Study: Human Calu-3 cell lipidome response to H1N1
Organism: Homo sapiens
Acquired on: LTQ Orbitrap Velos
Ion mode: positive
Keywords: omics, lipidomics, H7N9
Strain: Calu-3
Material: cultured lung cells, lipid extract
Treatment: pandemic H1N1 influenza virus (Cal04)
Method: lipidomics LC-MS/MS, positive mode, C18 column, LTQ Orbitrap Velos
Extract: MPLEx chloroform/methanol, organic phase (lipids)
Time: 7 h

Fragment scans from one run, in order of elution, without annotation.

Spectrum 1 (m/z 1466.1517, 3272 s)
704.7612 2
705.6271 7
706.6279 100
707.6370 2
718.5322 2
719.4935 1
720.6846 9
730.8396 1
732.7214 1
734.6580 2
745.7327 2
746.6654 1
747.7344 1
760.6381 64
761.6273 5
774.5964 15
775.8375 1
791.7148 2
889.7515 3
925.8726 1
943.6635 12
1407.2710 7
1408.5272 1

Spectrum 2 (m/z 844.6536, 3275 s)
184.0347 4
308.0337 4
327.2700 1
464.4398 2
478.4919 6
504.5281 4
505.5240 3
581.5452 5
638.7170 2
661.7206 4
706.4805 6
721.5590 4
727.7345 1
757.4729 3
784.6543 14
785.6024 100
788.4365 7
800.7356 4
826.6340 9

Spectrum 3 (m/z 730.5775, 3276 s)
184.0731 10
241.1659 2
401.2902 2
463.3422 1
489.3538 2
490.6707 3
584.7067 1
585.6030 21
605.4765 2
606.5632 4
607.5567 100
611.8855 1
632.6851 3
670.5543 3
671.4506 2

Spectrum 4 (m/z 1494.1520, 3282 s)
561.6599 2
706.6283 52
707.7784 41
720.8123 5
721.7343 3
730.7081 2
731.7750 4
732.7603 48
733.7462 28
734.6619 74
735.6653 3
745.6556 5
746.7045 6
747.8076 3
748.6736 10
759.6869 2
760.6844 100
761.6273 26
762.8084 3
774.6407 24
775.8442 10
786.5612 51
787.6163 55
800.7649 10
801.7322 12
818.6782 8
845.6019 3
858.3893 3
889.9622 4
943.8304 13
944.6049 3
970.7953 12
1113.4574 3
1434.1104 12
1435.2137 6
1476.6428 3

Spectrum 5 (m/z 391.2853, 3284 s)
95.0856 2
109.1014 2
110.1041 1
149.0230 43
167.0030 1
167.0345 1
293.3029 100

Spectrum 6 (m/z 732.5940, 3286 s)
143.9566 4
184.0516 100
281.1516 3
299.0728 5
496.4328 8
532.3772 7
585.4813 4
586.6078 28
587.5725 11
607.7384 19
608.6357 54
609.7252 30
612.4984 11
635.2637 3
673.7522 7

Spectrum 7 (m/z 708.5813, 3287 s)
124.9997 3
146.9811 3
184.0731 100
185.0767 26
186.0775 12
292.2995 6

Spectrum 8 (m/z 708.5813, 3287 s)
266.3163 12
292.2986 35
317.3776 17
495.5417 37
561.3807 15
562.6479 40
584.4936 100
585.7230 16
596.4935 10
664.7850 17
666.7377 9

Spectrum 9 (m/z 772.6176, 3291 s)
184.0357 100
185.0379 13
186.0428 21
193.1619 1
308.2867 6
450.1456 2
476.3802 5
507.2957 2
578.9664 4
602.9076 4
643.9794 3
674.7850 5
700.7986 2
713.7723 4
729.5248 5
756.4841 2

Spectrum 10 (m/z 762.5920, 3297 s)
184.0167 100
185.0224 29
186.0554 13
378.2834 13
385.2729 5
577.6500 1
744.7329 1

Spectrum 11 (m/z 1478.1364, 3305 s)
691.6761 2
692.6840 30
706.6901 10
707.7114 2
708.6567 2
716.7794 2
717.7155 7
718.6477 100
719.7349 3
732.0879 3
732.7157 18
733.6655 7
734.6349 7
744.6751 15
745.8427 10
746.6571 6
747.9874 2
748.7705 2
758.6780 3
759.8823 3
760.6242 86
761.5526 6
770.7195 2
771.6987 3
774.6494 17
786.7131 26
787.6990 3
800.6804 6
803.8170 2
884.7858 2
901.8098 4
917.6963 3
943.6497 12
969.7443 5
1418.3055 4
1419.1874 8

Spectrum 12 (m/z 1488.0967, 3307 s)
308.0558 3
526.6626 2
537.5712 2
578.6010 5
603.6179 62
628.4736 3
629.1373 2
693.8330 7
716.8037 4
718.7538 31
719.5222 18
720.6888 5
722.8555 2
728.5018 5
732.4626 7
744.7422 100
745.5594 2
746.7643 5
756.7740 4
758.6143 13
759.7007 2
768.5853 12
769.6941 38
770.8040 37
771.5132 5
782.7955 8
794.9818 3
795.8688 7
869.0714 4
901.6388 5
952.8788 8
965.7935 4
1429.3424 5
1443.1678 2
1459.4027 2
1470.1925 3

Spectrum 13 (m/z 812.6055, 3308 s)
184.0042 100
184.9403 28
186.0549 11
206.9322 1
207.9900 10
393.2864 2
427.2078 2
506.6003 2
525.3988 2
526.5636 3
528.3189 7
534.1783 2
546.3766 2
605.6328 8
620.8159 4
627.6302 9
629.5549 2
630.7284 5
631.6367 12
632.6858 47
634.8616 4
645.8099 2
648.6840 2
650.3930 31
651.2073 4
671.6016 3
689.4574 3
714.6855 8
725.5579 11
752.5297 3
753.5601 27
754.6508 2
755.7024 2
761.8206 2
794.6897 2
804.5502 2

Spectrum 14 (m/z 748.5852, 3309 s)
184.0455 100
184.9969 6
329.3156 2
467.4019 6
508.4206 3
603.7551 6
607.7240 6
625.4943 46
626.5607 7
650.5919 14
651.8365 9
705.6691 9

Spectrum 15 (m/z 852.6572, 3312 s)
234.1287 2
375.0818 2
447.5175 3
473.3522 4
479.4726 4
484.7206 5
496.1951 4
499.4258 2
509.2465 3
511.2765 14
512.2651 11
547.4441 2
566.3043 12
568.2626 3
569.3046 4
570.4410 22
627.6197 5
648.6266 1
665.4504 5
667.5536 12
668.6359 7
669.6299 23
671.2772 4
729.2838 3
765.4402 6
793.5005 24
794.7076 9
796.5612 10
809.7722 6
819.8074 5
834.7095 6
836.4220 2
852.6630 100

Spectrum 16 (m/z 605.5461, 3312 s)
135.0755 8
136.1013 4
137.1207 3
149.0625 7
150.1014 3
151.1351 5
163.1184 4
165.1111 5
166.1578 2
177.1912 2
247.2218 17
248.2339 17
249.2422 7
265.2811 100
266.2550 83
267.2644 28
303.2797 2
321.2973 17
322.3406 19
323.3228 8
529.5840 2
530.6002 17
531.5700 19
548.5800 5
549.5934 5

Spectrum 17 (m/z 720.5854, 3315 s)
184.0857 72
276.9846 33
280.7379 34
344.8690 18
379.4382 36
596.9304 100
676.7148 58
686.7839 54
689.4604 69
701.6945 89
706.1814 24

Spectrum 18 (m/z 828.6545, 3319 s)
184.0565 19
185.1140 2
363.4099 2
464.2920 2
486.2521 2
489.3498 5
490.2567 2
519.2012 2
523.6270 2
535.9847 2
542.2618 3
544.2875 8
554.4280 3
561.6454 5
572.2168 2
576.5099 2
603.5702 2
623.6825 2
628.3912 3
643.6656 4
645.5974 2
687.5504 8
706.8158 2
718.3416 2
730.6630 3
757.7261 2
768.6270 3
769.6779 100
770.9308 5
785.6787 5
786.5933 2
796.5574 2
801.1737 2
806.7354 2
810.7930 13
811.4548 3

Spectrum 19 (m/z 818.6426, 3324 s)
184.1362 100
186.2343 6
299.2695 5
506.4028 17
552.5906 9
554.5040 8
604.5753 4
666.8153 21
759.6132 71
800.6921 7

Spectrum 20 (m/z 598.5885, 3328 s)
172.1212 42
184.0716 30
259.0127 100
263.2068 50
313.1489 56
314.1822 35
319.3408 30
395.3086 20
470.3063 89
483.8470 82
543.2784 42
545.6101 18

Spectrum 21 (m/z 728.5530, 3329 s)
325.1756 64
339.0175 15
390.2032 55
415.3397 43
433.5292 20
462.8817 20
486.4135 16
605.5745 25
645.2113 41
669.7346 100
685.6932 62
702.9160 81
710.4822 20
713.4620 32
722.3790 81

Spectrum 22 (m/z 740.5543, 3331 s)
91.0547 1
95.0855 2
119.0859 1
120.1131 1
120.9661 5
129.0544 1
146.9817 22
164.0081 19
184.0731 20
203.1787 2
204.1832 1
280.3017 2
281.3029 1
361.2731 7
362.2771 13
363.2798 10
378.2761 3
379.2807 4
380.2806 2
535.5079 33
557.4895 15
577.5191 8
599.4988 15
681.4814 100
697.4769 7
740.5558 25

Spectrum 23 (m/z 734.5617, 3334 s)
184.1026 100
185.0484 4
186.2002 6
196.1920 5
304.8232 1
345.1872 4
379.9811 3
410.6856 4
496.3280 7
533.5415 3
556.4104 4
588.6276 10
611.7322 4
697.2826 2
716.8580 3

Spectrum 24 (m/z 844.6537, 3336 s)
184.0408 13
464.3658 4
504.4816 7
519.4868 2
526.4073 5
558.6163 4
576.5798 3
588.4169 4
603.7642 2
659.4901 2
661.6866 32
698.5776 3
703.7809 22
746.6692 3
783.6379 3
784.6399 15
785.6261 100
786.4860 4
788.6451 1
801.7533 4
826.8041 10

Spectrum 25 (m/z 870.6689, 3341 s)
184.1184 19
244.0037 3
305.1640 5
310.0961 4
331.1007 5
368.4381 2
427.1989 7
464.4214 32
492.3580 9
504.4796 17
514.3514 14
577.5099 8
582.4332 3
584.6528 3
586.0704 5
588.7103 5
589.4083 2
603.7494 4
614.4956 12
617.2923 2
618.0933 6
627.6376 4
683.9357 8
687.4789 27
700.5895 5
725.1815 6
736.5789 5
742.4283 9
809.7046 4
810.4620 100
811.5551 16
815.4451 7
825.7189 4
838.8644 5
842.8571 8
852.6852 34

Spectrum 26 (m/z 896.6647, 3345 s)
387.1226 53
460.2915 57
465.3860 80
589.1445 42
621.7847 77
644.4711 100
721.6089 25
836.7882 44
874.9652 66

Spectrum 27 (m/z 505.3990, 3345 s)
108.0445 90
125.0002 48
163.0150 47
280.7352 20
309.0505 23
388.6916 19
446.2744 100
447.2878 51

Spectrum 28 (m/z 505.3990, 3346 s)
446.3216 15
447.2848 10
490.0305 11
494.1097 5
505.4006 100

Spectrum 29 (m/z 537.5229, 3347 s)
95.0856 4
97.1012 2
99.1170 1
109.1013 3
123.1172 2
239.2375 3
257.2480 1
281.0524 1
281.2951 29
282.0475 1
282.2788 100
297.2775 2
299.0624 1
299.3055 46
300.0618 1
537.5254 10

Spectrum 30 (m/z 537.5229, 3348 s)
141.1046 3
155.2045 2
169.1888 3
225.1782 4
239.2853 2
263.2522 3
281.2607 100
282.2411 21
297.2985 1
504.4673 1
519.8470 21

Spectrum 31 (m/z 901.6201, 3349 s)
739.5698 14
740.5731 2
901.6229 100

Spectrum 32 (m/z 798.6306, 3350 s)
183.9926 100
185.0039 22
185.9971 11
591.6426 1
613.5580 2
615.5729 3
657.0399 3
657.7324 3
675.6213 1
739.5168 37
755.6079 12
777.0988 1
780.8077 2

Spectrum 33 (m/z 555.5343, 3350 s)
313.2368 16
335.1818 1
354.7396 6
414.4957 1
479.3751 3
499.1616 3
537.6835 100

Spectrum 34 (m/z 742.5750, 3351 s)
184.0329 62
474.4201 20
476.4003 10
502.5117 10
619.7178 9
682.3429 13
683.5797 36
699.5698 2
724.7020 4
739.2731 2
742.5809 100

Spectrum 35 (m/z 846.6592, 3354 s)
184.0950 88
243.0161 5
265.1155 8
361.3561 4
434.3728 2
464.4174 8
492.2439 14
494.0089 9
537.2795 7
549.6790 10
562.2031 10
564.2147 1
565.5187 6
578.7308 5
583.0449 14
595.5380 8
662.6545 14
663.5649 33
664.3653 7
704.6160 19
772.9464 5
787.5642 100
788.5751 3
790.6501 6
802.0435 16
802.7982 16
808.0699 11
828.0393 17
828.6420 19

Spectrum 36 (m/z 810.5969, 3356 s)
184.1240 30
433.2479 1
502.3601 2
523.6432 2
524.3024 2
587.0169 1
625.5671 3
627.5806 16
630.7073 1
699.6378 2
750.7628 9
751.5634 100
752.2151 3

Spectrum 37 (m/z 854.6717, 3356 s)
184.0043 43
278.1620 41
306.1111 25
383.3120 23
454.3553 28
465.2107 14
465.8612 20
474.3755 6
501.3416 34
518.4196 24
627.5964 15
669.4534 12
671.7484 42
739.5834 46
756.6407 18
782.9313 11
784.1632 10
795.0082 19
795.8221 100
797.3494 14
809.7223 47
811.6156 23
819.7936 26
823.5007 6
836.6171 37

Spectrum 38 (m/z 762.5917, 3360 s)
184.0169 100
185.0451 34
186.0452 11
497.2722 2
537.2927 2
549.4291 2
639.5354 2
719.6167 1
720.2258 2
744.6694 7

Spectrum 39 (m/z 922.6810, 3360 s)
285.3465 20
287.0833 10
306.2032 21
324.1403 10
462.3605 18
463.7422 12
486.3340 15
489.3257 22
490.4272 72
492.4790 21
563.5908 12
603.6962 28
613.8099 18
639.3862 19
641.4641 11
654.5647 10
667.4204 10
685.5946 15
717.0916 22
740.5963 14
741.5800 9
760.5883 44
803.8364 10
806.8718 30
818.6141 22
835.8444 9
840.6971 12
852.4844 34
859.9376 10
862.6622 100
863.6660 48
864.7064 18
878.5963 47
903.6378 12
904.5668 97
913.3577 33

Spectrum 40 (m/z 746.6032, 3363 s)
184.0273 100
185.0064 18
186.0682 5
480.5350 1
481.4537 1
482.5034 1
504.4735 2
505.5083 4
506.4645 1
605.5371 4
621.7200 2
622.6847 2
703.5891 3
728.7953 1
